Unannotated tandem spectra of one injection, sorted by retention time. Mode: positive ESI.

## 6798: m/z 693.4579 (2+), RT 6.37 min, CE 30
155.0702 10
175.0963 7
177.1120 27
195.1214 10
199.0959 7
239.1487 9
243.1231 8
245.2263 5
282.2791 33
283.2820 13
287.1493 7
307.2630 100
308.2653 17
309.2775 9
331.1753 5
353.2659 32
363.2886 7
601.5157 6

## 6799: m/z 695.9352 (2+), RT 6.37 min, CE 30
245.2258 9
262.2547 7
307.2630 58
308.2662 10
309.2778 14
393.2079 13
437.2352 14
481.2611 13
678.6383 19
1067.5828 100
1068.5861 44
1111.6077 89
1112.6091 37
1153.6982 8
1197.7325 12
1241.7588 11
1373.8396 30
1374.8406 21

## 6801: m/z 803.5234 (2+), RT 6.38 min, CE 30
155.0697 7
175.0969 5
177.1120 21
184.0731 11
195.1226 5
239.1495 6
264.2684 5
282.2798 8
283.1744 7
289.2511 4
300.2884 7
307.2630 100
308.2668 13
309.2785 4
318.2991 5
622.6118 29
623.6157 20
640.6207 4

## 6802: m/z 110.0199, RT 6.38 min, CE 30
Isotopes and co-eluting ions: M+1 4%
42.0338 19
68.9934 9
69.9936 3
77.9987 70
78.9989 25
82.9965 5
83.9966 3
87.0040 36
88.0042 34
89.0082 17
90.0082 8
98.0136 7
99.0135 3
110.0199 100

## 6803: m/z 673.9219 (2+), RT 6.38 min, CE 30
177.1124 7
261.1308 8
282.2793 15
307.2633 51
308.2664 9
309.2785 10
393.2087 11
437.2344 11
481.2597 11
1023.5553 100
1024.5580 35
1067.5804 95
1068.5793 40
1153.7054 13
1154.7101 7
1197.7366 8
1329.8093 40
1330.8212 27

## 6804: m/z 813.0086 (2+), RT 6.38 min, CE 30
184.0732 100
185.0769 4
305.1576 2
307.2628 17
308.2664 3
349.1822 3
393.2087 4
437.2370 4
481.2614 5
525.2870 4
552.5345 18
553.5364 5
569.3129 2
1301.7274 18
1302.7285 8
1345.7532 7
1346.7494 4
1387.8741 2

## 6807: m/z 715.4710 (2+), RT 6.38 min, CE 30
149.1329 4
155.0706 7
175.0969 6
177.1119 25
195.1221 5
199.0971 7
239.1481 8
243.1229 7
245.2262 6
263.2372 6
283.1745 6
287.1482 8
306.2798 11
307.2628 100
308.2666 12
309.2772 7
327.2009 4
331.1737 5

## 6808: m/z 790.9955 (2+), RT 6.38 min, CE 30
184.0733 97
185.0762 17
305.1573 16
307.2629 81
308.2638 13
349.1820 13
393.2094 18
437.2367 21
481.2621 29
525.2890 25
1257.7017 100
1258.6984 43
1301.7285 39
1302.7318 25
1343.8110 13
1387.8491 14
1431.8717 12
1563.9419 16

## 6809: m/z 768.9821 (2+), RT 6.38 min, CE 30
184.0731 41
261.1309 13
305.1569 17
307.2629 75
308.2661 15
349.1837 15
393.2115 17
437.2331 22
481.2611 23
525.2888 19
829.4413 12
1213.6759 100
1214.6750 39
1257.7058 55
1258.7081 25
1343.8309 14
1387.8552 12
1519.9275 21

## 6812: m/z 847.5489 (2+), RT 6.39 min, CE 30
155.0701 5
175.0971 5
177.1119 21
184.0732 8
264.2688 9
282.2792 27
283.1755 6
283.2835 6
300.2895 12
307.2630 100
308.2669 13
309.2783 6
310.3118 9
648.6271 13
649.6323 8
666.6387 67
667.6432 49
765.4589 5

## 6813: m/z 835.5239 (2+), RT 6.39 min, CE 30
173.0784 25
184.0732 26
305.1573 17
307.2628 100
308.2673 20
349.1834 19
393.2096 17
437.2347 24
481.2604 33
525.2855 31
569.3118 22
575.5059 17
835.5302 62
1345.7567 99
1346.7573 60
1347.7581 20
1389.7906 40
1390.7924 25

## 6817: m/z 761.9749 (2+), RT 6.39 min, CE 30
184.0732 100
185.0767 12
307.2627 27
308.2668 5
309.2787 5
393.2094 5
437.2356 8
457.2319 6
481.2620 7
525.2886 5
1199.6602 51
1200.6598 22
1243.6877 30
1244.6896 13
1285.7794 6
1329.8169 5
1505.9153 8
1506.9233 6

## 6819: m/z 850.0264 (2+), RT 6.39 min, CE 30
307.2630 75
308.2659 15
309.2791 17
393.2092 11
437.2350 17
481.2621 18
525.2885 16
569.3121 13
699.4658 12
743.4930 16
787.5172 13
1375.7682 100
1376.7650 49
1419.7941 40
1420.7869 20
1461.8928 14
1505.9149 12
1653.0139 12

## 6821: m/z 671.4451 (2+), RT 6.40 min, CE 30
155.0704 10
175.0959 7
177.1120 28
195.1225 7
199.0962 6
239.1487 9
243.1226 10
245.2262 8
263.2373 6
282.2797 14
287.1487 7
300.2894 6
307.2629 100
308.2661 15
331.1758 8
652.6232 18
653.6288 14
671.4493 39

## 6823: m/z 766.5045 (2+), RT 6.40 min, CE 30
155.0705 10
175.0965 7
177.1122 32
184.0730 8
195.1225 10
199.0960 6
226.9320 5
239.1488 7
243.1229 6
264.2686 6
283.1735 6
289.2519 6
307.2629 100
308.2661 18
309.2783 14
321.2785 9
665.3222 6
1508.9257 7

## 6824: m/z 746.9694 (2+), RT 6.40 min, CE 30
177.1115 4
184.0732 100
185.0768 5
299.2584 9
305.1542 4
307.2626 14
393.2093 4
437.2352 7
481.2592 6
525.2853 4
605.5493 12
606.5517 4
1169.6484 20
1170.6501 9
1213.6794 12
1214.6708 6
1475.8947 5
1476.9115 4

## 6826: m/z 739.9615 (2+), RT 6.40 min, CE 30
305.1567 9
306.2788 73
307.2628 56
308.2654 9
309.2776 17
349.1816 9
437.2345 14
481.2634 13
525.2879 10
1155.6337 100
1156.6354 39
1199.6604 68
1200.6578 27
1241.7585 9
1285.7689 10
1329.8171 11
1461.8867 21
1462.9020 12

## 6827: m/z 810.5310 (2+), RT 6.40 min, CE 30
155.0708 7
175.0967 4
177.1120 26
184.0732 100
195.1221 5
199.0961 4
239.1480 6
243.1223 4
264.2683 24
283.1750 5
289.2526 4
307.2629 76
308.2668 15
309.2767 7
321.2783 4
327.2007 4
552.5344 7
630.6177 4

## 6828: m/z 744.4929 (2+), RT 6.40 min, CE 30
155.0704 7
175.0967 4
177.1120 17
184.0733 100
195.1228 4
199.0967 5
239.1477 4
243.1228 4
263.2357 5
299.2569 4
306.2798 14
307.2625 52
308.2646 5
308.2974 5
309.2738 8
321.2787 5
603.5339 42
1464.8896 5

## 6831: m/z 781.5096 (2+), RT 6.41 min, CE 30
155.0702 7
175.0963 4
177.1121 23
195.1225 4
199.0959 4
239.1493 6
243.1227 5
245.2255 4
263.2368 3
283.1747 5
287.1483 4
289.2523 4
307.2630 100
308.2664 14
309.2787 6
327.2012 4
351.2889 3
371.2277 3

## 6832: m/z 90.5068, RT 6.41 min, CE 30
44.0495 100
47.9298 2

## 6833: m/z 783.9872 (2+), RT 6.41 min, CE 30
184.0732 26
307.2630 58
308.2671 10
309.2783 12
349.1833 8
393.2088 11
437.2359 13
481.2616 14
525.2878 11
699.4601 7
1243.6879 100
1244.6885 38
1287.7130 53
1288.7164 23
1329.8107 9
1373.8264 9
1417.8662 11
1549.9327 12

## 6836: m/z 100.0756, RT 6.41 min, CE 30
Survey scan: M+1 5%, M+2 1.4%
59.0604 3
100.0756 100

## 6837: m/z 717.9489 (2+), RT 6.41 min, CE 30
184.0731 16
282.2785 13
306.2790 28
307.2587 44
308.3013 13
309.2780 12
313.2742 9
437.2345 12
481.2642 10
577.5169 16
1111.6088 100
1112.6115 40
1155.6331 72
1156.6354 29
1197.7307 8
1285.7793 11
1417.8666 22
1418.8558 15

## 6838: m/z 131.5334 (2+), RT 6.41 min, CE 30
69.9936 3
78.9989 10
86.0964 43
88.0042 11
89.0018 2
90.5069 76
91.0089 5
91.5046 11
99.5121 53
100.0140 4
100.5098 8
111.0201 100
111.5218 8
112.0178 14
115.9640 3
131.5334 12
133.9746 2
138.9800 3

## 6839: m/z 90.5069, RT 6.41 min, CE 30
42.1722 58
45.0528 100
63.3731 58
77.5228 60

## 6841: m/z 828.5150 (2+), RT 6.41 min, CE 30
307.2630 69
308.2662 14
309.2785 19
393.2083 13
437.2354 14
481.2604 16
525.2883 15
569.3119 11
648.6296 11
743.4921 15
828.5136 13
1331.7412 100
1332.7433 59
1333.7443 18
1375.7701 40
1376.7675 24
1417.8777 11
1461.8926 13

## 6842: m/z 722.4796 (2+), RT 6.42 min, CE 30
155.0707 14
175.0959 8
177.1118 30
184.0734 56
185.0767 9
199.0958 7
239.1488 7
263.2363 8
306.2793 48
307.2627 100
308.2648 15
309.2779 23
321.2788 11
327.2009 7
495.2657 21
551.3287 42
607.3900 31
1420.8671 7

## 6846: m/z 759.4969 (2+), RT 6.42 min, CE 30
155.0705 8
175.0966 4
177.1122 24
184.0731 50
239.1494 7
243.1224 5
245.2261 6
263.2367 6
283.1757 5
307.2631 100
308.2661 15
309.2774 4
313.2732 38
314.2776 10
327.2008 5
331.1763 4
339.2902 6
419.2285 4

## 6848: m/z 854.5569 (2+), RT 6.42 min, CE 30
155.0702 7
163.1482 4
175.0963 6
177.1120 31
184.0732 8
195.1223 6
199.0969 4
221.1377 5
239.1483 7
243.1227 4
283.1750 5
289.2531 6
307.2632 100
308.2657 12
309.2782 11
321.2791 4
335.2947 4
772.4655 5

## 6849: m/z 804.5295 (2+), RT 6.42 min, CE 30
155.0707 7
175.0968 7
177.1119 30
184.0734 15
195.1228 6
239.1479 8
282.2792 5
283.1751 7
287.1494 7
300.2895 6
307.2633 100
308.2665 37
309.2785 40
310.2822 7
623.6167 28
624.6191 9
720.4287 5
1563.9640 8

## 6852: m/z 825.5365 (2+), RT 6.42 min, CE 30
155.0707 6
161.1329 3
175.0967 4
177.1120 21
184.0732 62
185.0766 8
195.1224 4
221.1389 3
239.1486 5
245.2265 4
283.1755 6
289.2518 5
307.2631 100
308.2664 13
309.2786 14
327.2017 4
331.1731 4
743.4441 4

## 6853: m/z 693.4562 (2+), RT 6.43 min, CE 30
147.1172 6
155.0702 9
177.1118 22
195.1224 6
239.1490 9
243.1222 7
245.2256 7
263.2366 7
282.2787 34
283.2833 13
287.1483 5
307.2629 100
308.2661 15
309.2780 15
331.1751 6
353.2657 35
363.2866 8
601.5173 8

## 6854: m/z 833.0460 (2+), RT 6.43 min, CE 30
155.0703 9
175.0964 6
177.1119 29
184.0731 42
221.0843 6
221.1388 5
239.1482 7
281.0516 6
282.2789 14
287.1497 6
299.0608 6
307.2629 100
308.2661 20
309.2782 14
321.2789 6
355.0706 19
652.6268 33
653.6270 11

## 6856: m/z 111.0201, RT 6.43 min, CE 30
42.0338 18
69.9935 11
77.9988 2
78.9989 92
79.9965 7
83.9967 30
84.9943 2
88.0041 45
89.0022 5
90.0079 3
91.0089 12
93.0021 5
97.9998 6
100.0142 5
111.0201 100

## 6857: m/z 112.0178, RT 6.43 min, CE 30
42.0338 16
70.9912 7
78.9989 11
79.9966 73
80.9955 2
83.9969 2
84.9944 19
88.0043 6
89.0019 54
90.0005 3
91.0089 20
92.0059 12
93.9996 3
98.0072 2
98.9974 6
100.0135 11
101.0110 9
112.0178 100

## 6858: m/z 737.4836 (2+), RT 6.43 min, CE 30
155.0697 7
175.0958 5
177.1120 21
195.1226 6
199.0960 4
221.1377 3
239.1481 6
243.1220 4
245.2266 7
263.2363 3
283.1751 5
287.1483 4
307.2630 100
308.2661 15
309.2780 10
331.1735 5
351.2867 3
375.1994 4

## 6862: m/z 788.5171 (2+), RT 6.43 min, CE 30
177.1121 5
184.0731 100
185.0766 9
307.2628 17
308.2658 2

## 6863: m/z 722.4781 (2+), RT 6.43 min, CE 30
155.0703 11
161.1324 7
177.1119 30
184.0731 49
185.0770 10
195.1218 10
199.0963 7
239.1481 9
263.2372 8
306.2791 43
307.2630 100
308.2651 15
309.2784 16
321.2787 10
495.2673 15
551.3284 31
607.3922 20
1420.8691 12

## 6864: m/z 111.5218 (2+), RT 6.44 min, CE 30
69.9935 7
78.9989 39
79.9966 19
83.9967 14
84.9944 5
88.0042 20
89.0019 9
90.5069 100
91.0090 6
91.5046 40
97.9996 5
99.5121 50
100.5099 17
111.5219 7
115.9638 11
131.5334 5
133.9746 5
138.9800 7

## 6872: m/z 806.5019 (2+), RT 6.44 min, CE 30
184.0732 28
307.2625 63
308.2658 13
309.2791 18
393.2085 13
437.2365 12
481.2624 15
525.2870 12
743.4924 15
787.5149 16
831.5410 10
1287.7123 100
1288.7163 58
1289.7214 17
1331.7424 43
1332.7417 25
1373.8418 10
1417.8652 10

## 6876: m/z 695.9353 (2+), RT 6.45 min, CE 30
262.2532 7
263.2360 7
280.2639 8
307.2629 50
308.2665 11
309.2786 19
393.2101 8
437.2347 11
481.2617 8
678.6391 18
1067.5819 100
1068.5844 39
1111.6094 85
1112.6088 33
1197.7192 7
1241.7574 8
1373.8390 31
1374.8381 18

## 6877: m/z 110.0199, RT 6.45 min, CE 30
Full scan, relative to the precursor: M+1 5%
42.0338 20
68.9934 10
69.9936 4
77.9987 75
78.9989 29
82.9964 4
83.9968 3
87.0040 36
88.0042 33
89.0082 16
90.0080 9
97.0094 2
98.0137 6
99.0137 3
110.0199 100

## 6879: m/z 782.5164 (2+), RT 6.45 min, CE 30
155.0705 9
175.0966 6
177.1120 28
184.0734 27
195.1223 6
199.0965 7
239.1494 10
245.2258 6
264.2688 16
283.1749 7
307.2632 100
308.2667 37
309.2782 54
310.2816 10
337.3094 10
351.2907 5
1257.6948 6
1519.9258 13

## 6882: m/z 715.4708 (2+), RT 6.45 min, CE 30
155.0698 9
177.1120 25
195.1224 6
199.0962 5
239.1487 6
243.1230 5
245.2261 6
263.2368 6
282.2794 5
283.1747 5
287.1487 6
306.2791 15
307.2629 100
308.2661 18
309.2792 12
331.1762 5
339.2896 8
433.2317 6

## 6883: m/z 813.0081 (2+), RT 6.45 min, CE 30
177.1120 3
184.0732 100
185.0764 5
305.1578 3
307.2626 16
309.2782 3
393.2104 3
437.2368 4
481.2616 5
525.2871 5
552.5345 16
553.5381 5
569.3188 3
1301.7279 19
1302.7397 9
1345.7545 7
1346.7422 3
1607.9933 3

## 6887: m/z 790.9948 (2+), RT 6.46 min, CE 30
177.1117 14
184.0733 84
185.0767 18
305.1555 12
307.2631 80
309.2772 13
393.2102 18
437.2388 16
481.2618 26
525.2901 20
569.3156 12
605.5511 12
1257.7024 100
1258.7063 37
1301.7288 48
1302.7422 17
1563.9542 16
1564.9913 14

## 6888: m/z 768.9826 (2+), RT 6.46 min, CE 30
184.0729 30
261.1308 13
305.1563 11
307.2628 68
308.2658 13
309.2780 14
349.1826 14
393.2097 14
437.2348 19
481.2610 28
525.2847 18
1213.6742 100
1214.6735 46
1257.7013 48
1258.7091 23
1343.8446 11
1519.9468 15
1520.9236 11

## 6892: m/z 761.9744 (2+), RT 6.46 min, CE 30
184.0732 100
185.0767 13
307.2629 15
309.2778 6
393.2085 3
437.2375 3
457.2323 6
495.2645 3
551.3287 5
607.3921 4
743.4934 3
1199.6606 24
1200.6619 10
1243.6891 13
1244.6910 6
1285.7936 2
1329.8145 3
1505.9222 3

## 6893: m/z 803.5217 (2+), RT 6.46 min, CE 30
155.0698 7
175.0961 6
177.1121 22
184.0734 28
239.1488 6
264.2688 15
282.2790 29
283.2833 7
300.2895 29
307.2630 97
308.2661 13
309.2769 10
318.3004 14
604.6024 13
622.6123 100
623.6161 71
640.6216 13
641.6296 7

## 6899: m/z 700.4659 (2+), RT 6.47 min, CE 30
155.0708 17
175.0965 10
177.1119 34
195.1227 10
239.1491 10
243.1231 10
263.2370 8
264.2686 9
282.2791 23
307.2623 100
308.2628 10
309.2784 16
311.2955 12
321.2794 14
664.6251 10
681.6472 9
682.6339 10
1376.8466 10

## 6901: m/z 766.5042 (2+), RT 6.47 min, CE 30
155.0699 9
175.0965 5
177.1117 26
184.0731 5
195.1223 6
199.0959 5
239.1466 7
243.1226 6
245.2268 6
264.2682 6
283.1737 6
287.1492 5
307.2630 100
308.2652 11
309.2784 10
321.2797 7
351.2895 5
665.3232 6

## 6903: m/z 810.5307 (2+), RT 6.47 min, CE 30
155.0700 6
157.0861 3
175.0970 5
177.1118 19
184.0732 100
195.1222 4
239.1484 5
243.1235 3
262.2530 4
264.2684 23
283.1745 5
287.1497 3
307.2630 66
308.2661 10
309.2786 9
321.2780 7
552.5338 5
630.6267 5

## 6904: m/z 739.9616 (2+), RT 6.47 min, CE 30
177.1121 6
306.2791 100
307.2630 37
308.2654 8
309.2788 16
433.2328 10
434.2367 7
437.2350 8
481.2634 7
699.4679 6
743.4893 7
1155.6349 75
1156.6376 31
1199.6610 40
1200.6637 20
1285.7891 8
1461.8917 9
1462.8937 8

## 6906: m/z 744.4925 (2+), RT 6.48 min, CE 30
155.0702 8
175.0963 5
177.1122 18
184.0732 100
195.1222 5
199.0960 5
239.1494 8
243.1228 6
263.2367 5
287.1482 5
299.2566 6
306.2794 17
307.2625 70
308.2649 7
308.2977 5
309.2747 7
321.2784 5
603.5335 39

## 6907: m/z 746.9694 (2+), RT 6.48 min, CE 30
184.0733 100
185.0773 5
299.2574 8
307.2629 17
308.2634 4
309.2767 4
349.1815 4
393.2064 4
437.2332 6
481.2638 6
605.5486 14
606.5571 5
1169.6478 31
1170.6495 13
1213.6741 20
1214.6786 9
1475.9158 7
1476.9021 5

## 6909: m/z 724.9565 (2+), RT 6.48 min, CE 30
306.2799 15
307.2626 64
308.2946 12
393.2098 19
437.2360 19
481.2641 16
495.2690 17
496.2705 29
551.3301 17
552.3322 56
552.5328 37
608.3946 44
1125.6237 100
1126.6255 38
1169.6471 51
1170.6508 27
1431.8921 25
1432.8882 16

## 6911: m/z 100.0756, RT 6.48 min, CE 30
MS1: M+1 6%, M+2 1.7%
59.0604 3
100.0756 100

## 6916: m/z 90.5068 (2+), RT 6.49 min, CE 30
44.0494 100
68.1484 3
70.2270 3
72.0809 3
96.6292 3
133.1322 3
157.8622 3

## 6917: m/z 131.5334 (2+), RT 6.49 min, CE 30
69.9935 2
78.9988 9
86.0963 40
88.0041 11
90.5068 59
91.0088 3
91.5045 7
99.5121 51
100.0139 3
100.5097 6
111.0200 100
111.5217 9
112.0177 12
115.9639 3
131.5333 13
138.9799 3

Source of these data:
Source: Lacticaseibacillus casei
MS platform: Thermo Orbitrap Exploris 120
Time: 2 hours
Method: positive ion mode, reversed phase
Treatment: hydrogen peroxide oxidative stress
Dose: 1.5 mM
Material: bacterial cells
Medium: MRS
Genotype: evolved strain
Title: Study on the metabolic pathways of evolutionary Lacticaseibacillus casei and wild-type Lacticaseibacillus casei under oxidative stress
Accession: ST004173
